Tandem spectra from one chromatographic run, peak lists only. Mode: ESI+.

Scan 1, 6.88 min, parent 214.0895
mz <- c(55.0037, 81.0955, 128.0870, 153.0849, 154.1776, 155.1373, 167.9849, 173.1892, 179.1328, 196.1787)
intensity <- c(18, 11, 7, 11, 7, 34, 58, 57, 15, 100)

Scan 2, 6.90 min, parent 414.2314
mz <- c(256.0153, 263.0858, 271.0454, 301.1581, 302.2117, 328.9422, 341.4036, 353.2751, 354.1049, 355.0578, 356.0321, 357.1557, 371.0808, 372.2022, 378.0895, 396.2881, 397.3445, 405.9741)
intensity <- c(5, 7, 5, 50, 17, 6, 6, 5, 13, 6, 7, 14, 6, 4, 7, 21, 100, 15)

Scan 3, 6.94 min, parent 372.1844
mz <- c(133.9386, 159.0150, 177.1462, 268.2824, 269.3351, 283.2790, 287.0051, 311.3798, 312.2065, 314.3583, 315.1619, 330.8676, 336.1207, 337.3045, 353.2357, 354.3017, 355.2072, 356.0935)
intensity <- c(17, 17, 15, 16, 20, 33, 34, 33, 23, 29, 38, 18, 21, 15, 24, 100, 64, 71)

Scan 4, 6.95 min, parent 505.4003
mz <- c(118.0553, 128.9535, 149.9645, 164.9203, 174.1279, 175.1317, 212.8644, 226.9198, 315.6784, 338.9645, 346.2740, 362.9286, 371.1632, 372.1694, 373.9443, 385.1784, 386.1829, 505.4006)
intensity <- c(6, 16, 6, 64, 23, 11, 6, 6, 6, 8, 7, 13, 70, 10, 7, 100, 13, 14)

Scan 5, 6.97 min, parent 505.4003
mz <- c(362.9153, 371.3344, 379.0883, 385.2930, 420.3376, 421.0550, 422.9041, 431.0994, 445.0413, 445.9257, 447.0324, 448.0686, 462.0627, 463.1683, 487.1011, 488.2037, 491.2402, 497.1290)
intensity <- c(14, 22, 12, 53, 15, 46, 30, 19, 100, 15, 77, 13, 15, 12, 97, 63, 14, 29)

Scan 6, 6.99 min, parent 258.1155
mz <- c(75.9720, 106.1270, 152.1214, 156.1986, 163.1982, 173.0288, 186.2188, 186.9191, 201.1151, 202.1820, 215.0813, 216.1457, 216.9769, 222.9050, 240.1863, 241.2007)
intensity <- c(9, 6, 3, 12, 6, 7, 13, 5, 21, 38, 25, 7, 10, 4, 100, 27)

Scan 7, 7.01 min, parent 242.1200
mz <- c(58.0013, 83.0873, 97.0419, 128.1233, 136.1629, 156.1830, 170.9665, 179.1994, 180.9933, 182.1348, 183.1452, 185.1354, 198.9570, 201.0419, 207.1478, 213.1013, 213.9601, 218.9229)
intensity <- c(8, 8, 13, 16, 15, 21, 6, 19, 38, 63, 7, 11, 12, 100, 17, 7, 15, 7)

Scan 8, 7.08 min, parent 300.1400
mz <- c(98.1124, 126.1393, 198.9662, 212.0473, 214.9911, 227.8372, 235.8677, 240.0909, 241.0528, 242.9350, 244.2923, 254.1293, 258.0644, 258.9250, 274.9345, 283.2353, 284.1164)
intensity <- c(5, 11, 6, 29, 26, 18, 10, 12, 50, 16, 19, 18, 6, 100, 5, 71, 30)

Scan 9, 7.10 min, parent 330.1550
mz <- c(72.9122, 145.1265, 181.1104, 186.1495, 187.1998, 197.0800, 213.2266, 244.9217, 255.1277, 257.1722, 267.2860, 269.2476, 272.2415, 286.0258, 287.7613, 289.0073, 295.1166, 313.1604)
intensity <- c(19, 19, 31, 100, 30, 15, 22, 20, 20, 11, 21, 44, 64, 29, 13, 11, 13, 33)

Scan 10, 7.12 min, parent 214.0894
mz <- c(88.0355, 142.1735, 154.1693, 157.1698, 169.1746, 178.1047, 181.9944, 186.0586, 196.2478, 197.1516)
intensity <- c(6, 7, 31, 13, 14, 5, 7, 4, 100, 24)

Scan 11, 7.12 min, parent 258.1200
mz <- c(98.9752, 186.0582, 214.9536)
intensity <- c(41, 100, 31)

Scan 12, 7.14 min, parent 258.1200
mz <- c(82.1162, 104.1239, 109.1140, 139.1720, 140.0615, 149.0023, 162.1035, 197.2359, 198.0457, 199.0862, 199.9557, 215.1882, 216.8830, 223.1353, 230.2372, 239.2932, 240.0748, 241.1383)
intensity <- c(11, 13, 14, 15, 15, 18, 17, 41, 59, 19, 19, 23, 89, 8, 7, 21, 100, 46)

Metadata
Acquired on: LTQ Velos ETD
Run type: blank
Method: LC-MS/MS lipidomics, positive mode
Title: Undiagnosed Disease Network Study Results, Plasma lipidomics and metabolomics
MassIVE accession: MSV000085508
